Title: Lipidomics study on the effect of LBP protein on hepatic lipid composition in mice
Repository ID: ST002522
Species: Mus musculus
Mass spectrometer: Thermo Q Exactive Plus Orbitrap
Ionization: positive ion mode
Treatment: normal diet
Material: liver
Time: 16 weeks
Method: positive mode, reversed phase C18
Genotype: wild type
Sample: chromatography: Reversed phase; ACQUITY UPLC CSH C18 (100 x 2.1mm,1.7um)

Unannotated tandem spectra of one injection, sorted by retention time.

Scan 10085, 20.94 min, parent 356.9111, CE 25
large (> 20 %): 90.9775,220.9354,288.9227
small (≤ 20 %): 78.9536,90.0931,97.1020,110.9321,123.1172,168.0378,220.9108,291.2241,311.1630,311.2960,318.1591

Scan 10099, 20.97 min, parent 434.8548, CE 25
large (> 20 %): 90.9776,220.9355,288.9234
small (≤ 20 %): 199.8769,207.8651,227.8879

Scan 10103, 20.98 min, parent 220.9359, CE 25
large (> 20 %): 90.9776

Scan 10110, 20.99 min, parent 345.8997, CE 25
large (> 20 %): 90.9776
small (≤ 20 %): 158.9639,195.9384,201.8389,228.1812,271.2281,277.9113,323.9297,327.2559

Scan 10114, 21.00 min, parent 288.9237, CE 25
large (> 20 %): 90.9776,220.9356

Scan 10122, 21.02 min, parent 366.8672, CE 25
large (> 20 %): 90.9776,220.9357
small (≤ 20 %): 110.9325,229.2708,257.0063

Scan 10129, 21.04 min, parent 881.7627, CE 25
large (> 20 %): 881.7587
small (≤ 20 %): 97.9706,144.8878,324.3912,577.5229,579.5376,580.5391,599.5020,603.5369,607.5710,608.5737,625.5220

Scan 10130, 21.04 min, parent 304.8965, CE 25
large (> 20 %): 90.9776
small (≤ 20 %): 106.9514,236.9081

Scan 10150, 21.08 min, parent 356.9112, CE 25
large (> 20 %): 90.9776,220.9354,288.9224
small (≤ 20 %): 81.0704,95.0862,187.9294,227.8277,311.2952

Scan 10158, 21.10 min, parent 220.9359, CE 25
large (> 20 %): 90.9776

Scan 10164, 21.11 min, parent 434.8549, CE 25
large (> 20 %): 90.9775,220.9357,288.9229
small (≤ 20 %): 91.0288,100.1006,139.0929,164.9218,220.9598,227.8735,330.1448

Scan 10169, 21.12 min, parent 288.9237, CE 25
large (> 20 %): 90.9776,220.9355
